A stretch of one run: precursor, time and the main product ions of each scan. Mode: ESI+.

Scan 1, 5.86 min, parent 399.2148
399.215  100
397.196  3
383.218  3
382.207  2
356.185  2
355.186  3
325.179  2
315.155  2
268.135  2
267.135  8
234.119  3
220.108  2
219.100  2
217.119  2

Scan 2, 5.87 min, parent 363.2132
363.213  100
361.244  14
343.257  6
207.115  6
197.133  6
187.114  9
183.117  12
183.066  7
180.081  6
149.133  6
147.115  6
145.100  10
134.075  6
129.065  6

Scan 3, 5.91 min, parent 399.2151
399.215  100
397.195  1
382.213  1
381.202  2
355.185  1
353.171  1
341.167  1
325.179  1
268.137  1
267.135  10
239.144  1
227.103  1
220.105  1
219.096  2

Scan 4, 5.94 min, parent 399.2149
399.214  100
382.209  1
381.204  2
355.184  1
341.168  1
325.176  1
311.163  1
269.143  1
268.139  4
267.134  14
239.141  1
227.099  1
180.072  1
167.066  1

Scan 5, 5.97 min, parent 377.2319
377.226  21
375.214  100
359.216  13
319.191  70
301.179  19
257.154  13
253.154  15
245.158  14
199.116  15
195.119  15
190.126  14
149.096  24
149.060  16
117.069  13

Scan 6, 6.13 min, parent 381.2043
381.203  100
379.243  2
361.240  3
319.235  2
318.011  1
314.180  1
313.183  2
311.226  1
279.153  2
271.205  2
264.164  1
235.217  1
149.093  1
67.081  1

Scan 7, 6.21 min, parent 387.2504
387.248  100
385.234  62
385.175  4
384.221  4
351.253  3
343.260  3
313.209  3
257.176  3
229.144  3
207.135  3
107.084  3
105.960  3
104.059  2
99.004  3

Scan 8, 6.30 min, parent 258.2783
258.278  100
256.298  42
240.121  6
223.062  5
215.198  5
211.153  4
199.035  5
189.164  8
187.100  5
178.990  5
172.118  9
169.101  5
159.031  5
107.090  5

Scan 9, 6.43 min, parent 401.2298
401.229  100
399.214  52
383.217  4
356.191  5
355.186  14
354.174  3
353.171  10
327.191  3
315.151  3
314.187  2
273.105  3
267.142  3
259.128  4
229.122  3

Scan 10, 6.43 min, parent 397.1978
397.197  61
355.187  29
354.175  45
353.167  100
299.089  18
273.112  38
267.136  32
261.101  22
259.132  18
221.104  20
218.136  18
205.084  22
143.087  18
135.047  22

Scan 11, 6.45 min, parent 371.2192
371.219  100
368.313  4
341.813  6
301.189  4
287.133  4
283.090  5
245.190  5
228.210  4
225.043  4
221.931  6
146.103  5
93.069  6

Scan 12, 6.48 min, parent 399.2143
399.214  100
397.236  4
397.197  5
356.189  4
355.187  15
353.171  13
311.163  4
274.147  4
273.109  11
267.137  4
219.102  4
218.127  9
187.076  5
180.080  4

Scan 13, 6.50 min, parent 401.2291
401.228  100
399.212  49
383.229  4
356.181  3
355.185  14
353.170  9
346.176  3
315.155  5
287.160  3
273.110  6
267.132  4
219.134  3
218.126  5
167.066  3

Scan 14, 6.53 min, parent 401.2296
401.230  100
399.216  77
384.226  6
355.190  23
354.177  6
353.175  13
315.156  13
291.154  7
287.164  7
275.125  6
274.154  8
229.117  6
219.101  7
187.079  6

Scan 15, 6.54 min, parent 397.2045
353.172  100
349.197  28
325.189  29
315.162  42
314.141  28
299.166  33
210.761  28
205.158  28
204.096  30
191.138  29
149.096  28
109.102  31
105.069  30
95.083  28

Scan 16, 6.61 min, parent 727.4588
727.461  100
663.395  10
641.345  9
606.246  9
602.811  10
403.188  11
393.168  8
388.902  10
386.284  9
383.226  8
371.219  8
314.172  9
288.936  8
169.102  9

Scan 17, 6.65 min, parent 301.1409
301.140  100
299.197  42
284.175  7
283.180  8
270.923  6
258.262  6
245.074  10
226.164  6
203.141  8
168.862  7
152.009  6
95.054  8

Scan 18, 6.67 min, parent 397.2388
397.238  100
395.215  35
357.687  29
354.176  25
299.026  30
280.150  25
274.097  30
273.155  28
263.172  29
227.134  24
178.091  33
170.849  26
167.066  24
119.087  25

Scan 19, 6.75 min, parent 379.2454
379.244  100
377.239  18
362.249  17
361.234  39
345.238  18
315.198  20
301.141  94
291.156  53
273.181  25
249.150  26
247.130  17
243.171  20
213.133  21
187.111  18

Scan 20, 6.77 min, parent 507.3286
507.329  100
504.357  6
439.688  5
431.285  8
426.196  7
418.209  5
371.210  6
361.214  6
305.139  6
275.113  7
262.905  6
258.896  5
213.133  5
144.101  5

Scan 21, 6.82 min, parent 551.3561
551.358  100
549.325  2
512.534  2
391.198  2
383.212  2
321.214  1
311.262  2
280.107  2
263.102  2
249.130  2
243.958  2
217.071  2
204.102  2
135.047  1

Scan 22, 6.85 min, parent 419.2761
419.275  100
417.200  11
404.240  10
359.221  9
313.178  14
292.881  10
280.194  9
273.142  9
233.115  15
216.931  9
210.111  9
209.111  11
191.074  12
129.071  9

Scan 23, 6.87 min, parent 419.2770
419.276  100
405.257  6
404.248  7
359.218  10
331.152  7
299.164  16
283.160  7
233.110  11
226.973  8
217.138  6
193.086  9
159.116  8
151.030  6
149.096  6

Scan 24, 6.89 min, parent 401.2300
401.230  100
399.209  14
385.230  4
384.227  6
383.216  6
315.157  5
303.161  6
299.155  6
275.159  5
229.113  5
223.093  7
191.103  5
190.095  5
167.067  7

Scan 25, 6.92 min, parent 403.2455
403.245  100
401.230  40
400.222  3
387.150  3
383.221  4
335.116  3
315.160  5
283.269  3
229.121  3
219.094  3
209.113  3
191.099  3
167.067  3
147.081  4

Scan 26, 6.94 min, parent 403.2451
403.245  100
401.231  29
400.211  2
387.255  2
355.182  2
319.835  2
316.163  3
301.148  2
275.127  3
223.092  3
218.127  5
197.100  2
167.067  2
156.043  2

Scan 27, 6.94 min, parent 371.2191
371.219  100
369.199  6
369.134  6
362.192  6
312.041  10
293.140  8
273.195  8
226.946  9
213.122  7
189.049  6
148.140  9
119.098  9
109.073  7
107.967  9

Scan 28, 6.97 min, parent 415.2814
415.280  100
413.264  16
413.229  25
386.236  12
385.237  27
371.176  15
369.149  13
367.225  20
317.135  29
303.138  12
247.130  23
218.131  24
193.084  14
190.094  15

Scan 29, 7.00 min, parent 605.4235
605.420  100
505.282  8
417.110  10
386.170  8
383.227  9
378.209  9
357.156  9
330.873  8
321.063  9
311.942  8
266.106  9
250.195  12
181.092  9
103.073  9

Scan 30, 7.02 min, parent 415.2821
415.280  100
413.219  15
385.232  12
367.225  7
359.217  7
314.181  9
299.162  13
273.143  7
247.129  13
227.063  11
218.128  13
193.085  7
167.072  7
165.053  8

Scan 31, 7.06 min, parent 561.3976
561.396  100
545.782  6
479.287  6
471.247  7
391.205  6
373.194  6
349.181  7
288.918  7
230.927  7
219.064  8
209.142  6
209.096  6
181.081  6
162.098  7

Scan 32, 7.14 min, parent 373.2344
373.234  100
371.288  9
371.170  22
335.171  10
315.224  9
305.140  10
264.045  9
221.140  14
216.761  9
174.024  9
167.061  10
161.040  9
159.119  14
141.064  9

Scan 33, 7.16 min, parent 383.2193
383.220  100
381.205  2
366.205  1
365.211  1
337.219  1
293.048  1
289.173  1
271.322  1
270.311  1
249.214  1
200.157  1
135.119  1
135.054  1
105.071  1

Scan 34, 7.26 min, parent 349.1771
349.178  100
347.249  6
347.214  7
305.209  11
277.213  4
236.913  4
221.151  4
215.099  4
203.172  4
189.098  4
187.160  4
169.126  5
102.025  5
95.046  4

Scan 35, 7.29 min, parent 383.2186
383.217  100
381.188  6
342.170  6
329.134  7
248.209  8
232.930  6
229.203  8
217.141  6
210.925  6
193.149  8
182.098  6
177.091  5
171.083  6
100.064  7

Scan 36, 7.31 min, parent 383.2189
383.220  100
381.199  2
365.206  4
341.173  3
340.971  3
337.214  3
325.106  3
314.807  3
286.310  3
263.202  2
238.151  3
201.113  3
146.122  2
117.067  3

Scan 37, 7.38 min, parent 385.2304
385.234  100
383.219  56
382.853  7
367.228  11
359.175  7
329.235  7
314.196  7
285.136  11
275.123  7
273.145  7
159.041  7

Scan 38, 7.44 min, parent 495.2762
495.281  9
455.027  8
429.196  8
416.283  39
415.282  100
346.221  7
329.250  8
318.867  7
290.926  9
288.928  13
276.928  8
262.124  7
247.066  8
160.082  7

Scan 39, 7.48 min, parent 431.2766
431.276  100
429.317  6
429.267  4
413.206  4
358.210  3
349.234  3
318.146  3
285.106  3
251.150  3
226.951  10
222.091  3
195.095  4
180.078  3
177.059  3

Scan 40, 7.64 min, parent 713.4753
713.474  13
537.173  2
371.247  4
370.242  19
369.319  3
369.239  100
368.221  5
367.222  11
352.168  2
348.194  2
339.195  3
289.149  2
278.162  2

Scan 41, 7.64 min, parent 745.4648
401.231  7
386.241  23
385.234  100
384.231  8
383.219  11
367.225  18
356.188  7
340.195  8
339.192  50
313.182  21
258.153  7
257.149  10
221.122  7
217.119  9

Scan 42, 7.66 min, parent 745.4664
387.244  4
386.239  27
385.235  100
383.218  9
368.227  6
367.225  7
340.201  5
339.190  8
299.164  10
275.161  9
259.162  4
258.158  15
217.118  9
178.096  4

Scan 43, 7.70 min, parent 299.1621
299.160  100
281.187  18
263.180  8
255.173  10
229.121  26
227.140  9
225.120  8
211.113  15
169.100  10
161.133  6
144.065  7
141.072  7
137.094  8
129.066  6

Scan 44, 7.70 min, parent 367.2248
367.223  100
347.232  8
346.253  11
324.184  8
323.178  8
290.152  10
257.153  12
240.130  8
238.107  8
217.147  9
204.101  8
160.082  8
134.095  8
101.000  8

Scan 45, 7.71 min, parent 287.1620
285.146  74
271.162  78
268.113  79
259.748  74
239.110  74
220.933  88
213.165  74
191.107  76
186.224  76
160.124  74
159.121  81
143.042  100
128.057  88
115.068  72

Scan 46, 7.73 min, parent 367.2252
367.225  100
365.242  1
364.717  1
364.255  1
319.183  1
255.172  1
240.111  1
219.137  1
183.090  1
148.053  1
141.146  1
128.039  1
109.110  1

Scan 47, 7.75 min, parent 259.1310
217.042  52
214.131  69
210.119  56
201.115  54
194.129  50
185.115  68
170.108  52
166.049  50
156.098  59
154.046  50
152.066  55
137.092  81
123.117  100
91.051  53

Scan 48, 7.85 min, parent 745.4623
745.455  4
386.237  25
385.234  100
368.232  4
367.225  3
339.195  5
299.163  4
270.153  3
259.130  3
253.157  5
219.098  3
213.127  3
180.072  5
179.067  30

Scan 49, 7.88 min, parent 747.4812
745.472  7
387.245  8
386.237  28
385.235  100
383.211  7
367.222  13
339.195  7
299.159  8
259.127  8
258.161  7
220.102  7
219.100  17
180.068  12
179.068  16

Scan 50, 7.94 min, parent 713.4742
713.478  20
653.604  11
637.081  9
507.137  9
467.281  10
385.237  13
369.238  11
368.229  40
367.225  100
357.221  9
349.171  11
299.169  9
220.108  9
111.088  12

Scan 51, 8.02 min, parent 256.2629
256.263  100
254.057  2
237.162  2
228.114  2
191.177  2
171.127  3
158.961  2
155.097  2
152.046  2
143.891  2
135.121  2
133.111  2
116.109  2
97.063  2

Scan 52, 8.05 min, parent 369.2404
369.239  100
367.227  62
331.309  4
326.231  4
315.161  5
277.903  4
259.197  4
254.118  5
205.988  4
205.013  4
181.119  5
154.073  6
142.087  4
68.895  4

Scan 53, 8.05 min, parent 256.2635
256.263  100
241.075  4
233.113  4
227.126  5
204.105  4
191.077  4
188.098  4
187.986  4
178.987  4
161.131  5
140.853  5
123.117  4
116.032  5
109.066  6

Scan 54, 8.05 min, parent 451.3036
451.305  100
449.292  9
374.173  7
361.197  9
358.132  8
310.202  10
309.204  23
308.193  32
307.186  42
305.172  7
212.103  6
184.915  7
158.964  6
143.025  6

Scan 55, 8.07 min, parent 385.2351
385.234  100
383.254  25
341.205  32
339.194  30
301.174  32
299.164  46
261.148  27
260.174  25
259.131  63
258.160  27
221.114  51
219.099  72
218.129  39
179.067  55

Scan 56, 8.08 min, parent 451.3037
451.304  100
407.291  10
310.202  12
309.202  70
308.193  43
307.186  47
265.182  12
264.168  9
263.131  9
246.935  10
224.840  8
220.143  8
109.029  11
71.036  9

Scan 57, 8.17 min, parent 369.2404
369.241  100
367.269  2
367.224  15
349.306  1
327.204  2
325.226  1
322.778  1
285.224  2
225.859  2
194.124  2
191.141  2
189.126  1
160.120  1
131.091  2

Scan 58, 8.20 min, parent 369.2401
369.240  100
367.223  18
342.240  2
331.259  3
325.286  2
316.321  2
301.148  2
259.133  2
223.071  2
203.065  2
197.134  2
197.077  2
109.104  2
95.089  2

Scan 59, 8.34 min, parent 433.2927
433.293  100
431.277  11
431.213  3
417.286  3
416.288  4
415.281  16
386.160  2
385.226  4
369.240  3
363.257  3
357.199  2
347.220  11
253.170  2
226.952  4

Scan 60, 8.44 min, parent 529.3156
529.311  15
485.313  13
484.310  38
483.306  100
385.233  10
369.239  16
299.160  12
260.130  12
259.128  24
221.109  12
219.099  83
218.125  21
213.127  18
183.063  10

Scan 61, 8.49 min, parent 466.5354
466.533  100
463.291  5
444.373  5
439.182  5
424.229  5
414.172  4
402.716  4
386.162  4
383.157  4
323.224  4
321.207  5
283.169  4
257.242  4
203.110  4

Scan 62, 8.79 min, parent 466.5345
466.533  100
423.398  6
391.300  6
333.162  6
309.354  6
303.896  6
221.078  7
183.996  5
170.081  8
153.091  6
152.073  6
137.024  6
124.082  7
107.084  6

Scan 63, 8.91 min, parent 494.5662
494.565  100
492.551  4
429.171  3
420.879  4
288.920  8
283.136  4
270.321  3
265.162  3
242.889  4
185.091  4
151.076  3
134.047  4
119.080  4
56.901  4

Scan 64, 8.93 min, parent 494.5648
494.565  100
469.240  4
427.351  4
425.883  4
425.058  5
424.899  4
364.787  4
345.340  4
288.930  10
285.193  4
283.183  7
259.915  4
226.949  8
162.133  4

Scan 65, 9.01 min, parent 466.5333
466.533  100
464.320  2
445.137  3
430.970  3
423.217  3
388.163  2
357.133  2
265.794  3
265.119  3
259.155  3
242.279  4
214.265  3
189.087  3
135.053  3

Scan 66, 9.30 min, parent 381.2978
381.298  100
348.889  4
314.218  5
239.221  4
233.165  4
211.101  4
209.138  4
172.118  4
158.963  4
147.939  4
133.983  4
127.122  4
127.106  4
109.100  8

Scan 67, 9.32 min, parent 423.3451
423.344  100
421.354  4
400.193  4
383.442  3
370.247  7
360.830  4
348.268  3
341.228  4
308.322  3
290.926  5
288.918  4
259.066  4
172.918  4
140.058  5

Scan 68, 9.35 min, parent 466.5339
466.534  100
458.140  2
433.300  7
432.300  17
417.274  5
409.230  2
392.225  4
391.228  6
390.224  2
370.247  4
353.175  2
243.100  2
206.874  2
200.957  2

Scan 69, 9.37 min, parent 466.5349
466.534  100
433.302  10
432.298  21
418.284  3
417.276  6
410.240  3
409.231  3
392.229  2
391.225  8
390.209  3
357.999  2
341.264  2
184.893  2
166.088  2

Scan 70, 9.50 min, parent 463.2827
463.279  100
461.315  16
439.859  17
438.132  16
418.897  18
395.781  16
395.172  15
326.929  19
305.898  18
221.069  17
209.122  27
207.892  15
163.039  37
158.963  19

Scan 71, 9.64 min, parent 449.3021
449.301  100
447.286  18
394.234  15
393.237  61
392.228  57
381.301  17
377.206  13
353.242  16
337.172  17
310.959  13
281.151  8
244.922  8
226.955  14
185.880  8

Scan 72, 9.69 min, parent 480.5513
480.553  100
477.295  7
464.511  8
463.361  16
423.244  7
421.342  7
381.282  7
365.443  8
345.903  8
285.026  7
259.163  7
258.273  7
185.130  8
97.065  7

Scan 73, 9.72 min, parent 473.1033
473.105  57
471.328  4
471.106  100
331.244  3
321.663  4
286.031  11
282.324  3
270.029  5
268.031  3
219.120  4
200.964  3
173.118  8
172.115  16
128.144  6

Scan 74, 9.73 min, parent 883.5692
883.568  15
530.328  6
475.102  13
474.106  20
473.104  100
472.110  35
471.105  41
288.032  6
272.022  5
270.023  8
226.952  10
174.110  8
173.116  10
172.117  15

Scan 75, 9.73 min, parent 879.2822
569.357  3
479.232  3
475.103  7
474.106  19
473.106  65
472.107  36
471.105  100
466.138  3
268.023  3
247.102  3
226.950  3
218.066  3
174.114  4
172.116  18

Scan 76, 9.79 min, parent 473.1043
473.102  96
471.320  11
471.106  100
397.379  4
338.813  4
288.034  8
286.035  10
236.930  4
207.987  4
200.948  4
173.119  9
172.116  24
128.142  8
116.052  10

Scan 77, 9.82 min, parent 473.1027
473.102  66
471.324  14
471.182  6
471.103  100
395.159  5
272.021  4
271.057  4
200.949  4
174.113  4
173.121  4
172.115  16
151.113  4
116.051  6
105.067  4

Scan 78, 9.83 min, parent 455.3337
455.334  100
453.523  11
453.325  11
452.813  7
452.517  10
439.373  7
433.839  7
355.237  8
320.860  9
233.025  7
184.887  8
153.989  9
150.053  7
149.060  13

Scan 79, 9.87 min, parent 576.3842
576.385  100
574.525  9
573.382  12
565.405  8
560.065  8
557.463  9
528.796  9
483.755  9
320.860  7
288.943  9
281.194  7
243.951  9
226.951  10
158.960  8

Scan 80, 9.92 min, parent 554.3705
554.370  100
552.387  7
552.322  8
551.887  27
551.641  10
544.380  9
543.881  11
543.382  12
513.359  10
420.885  6
287.875  10
236.900  9
226.958  8
200.947  9

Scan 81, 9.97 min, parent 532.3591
532.358  100
530.532  15
530.373  9
529.379  24
507.039  9
500.748  9
495.927  12
465.206  10
402.326  9
298.849  9
298.168  10
227.096  9
204.082  9
131.077  9

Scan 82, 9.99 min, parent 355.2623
355.264  100
353.301  6
353.243  30
332.302  6
331.300  10
315.818  5
313.290  22
302.299  5
302.171  8
299.747  8
288.913  6
285.103  7
161.099  6
93.068  5

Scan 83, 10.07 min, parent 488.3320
488.329  100
485.398  6
485.343  5
477.376  8
477.344  15
454.271  6
410.240  6
329.138  7
278.985  6
265.983  6
226.949  12
144.079  10

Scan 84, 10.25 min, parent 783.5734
711.816  4
582.861  4
524.818  4
496.317  4
430.923  3
415.272  5
414.270  22
413.267  54
395.300  7
394.301  28
393.357  5
393.297  100
378.907  4
301.144  7

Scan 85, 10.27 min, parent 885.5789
885.573  7
883.563  2
497.304  6
496.569  3
496.301  29
495.567  14
495.298  100
494.566  28
414.267  8
413.264  32
301.140  5

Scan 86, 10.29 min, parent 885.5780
883.574  9
497.302  6
496.565  8
496.299  14
495.565  39
495.295  98
494.562  100
493.547  7
415.270  8
414.264  16
413.266  47
301.141  10
245.110  7
226.952  9

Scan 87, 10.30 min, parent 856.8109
853.564  5
468.543  14
467.535  38
467.279  3
466.532  100
466.418  4
378.418  3
362.975  4
313.166  3
294.944  7
259.077  3
242.924  4
226.950  11
214.095  4

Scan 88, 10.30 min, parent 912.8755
909.674  7
627.320  6
535.263  6
525.612  6
524.602  13
523.598  57
522.594  100
498.886  10
438.806  7
413.261  17
368.235  6
352.936  5
226.948  8
158.098  7

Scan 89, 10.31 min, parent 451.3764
451.375  100
414.267  9
413.266  50
381.299  4
352.862  3
345.668  4
321.859  3
320.856  5
306.922  3
273.142  3
261.724  3
226.949  5
224.884  3
100.038  3

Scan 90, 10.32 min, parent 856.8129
793.557  9
751.308  8
495.292  9
468.542  10
467.536  24
466.533  100
465.299  7
457.824  8
395.935  8
376.265  9
368.228  8
317.142  9
226.952  18
107.969  9

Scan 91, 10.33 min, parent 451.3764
451.376  100
449.365  4
449.299  6
448.293  7
421.230  4
414.267  8
413.265  37
386.187  4
381.297  4
362.037  4
355.278  4
346.802  3
259.037  3
154.964  3

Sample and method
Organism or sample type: Cyanobacteria
Acquired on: maXis
Preparation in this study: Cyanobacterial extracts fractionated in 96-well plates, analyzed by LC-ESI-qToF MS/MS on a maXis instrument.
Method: LC-ESI-qToF MS/MS, maXis
Project: Cyanobacteria
Repository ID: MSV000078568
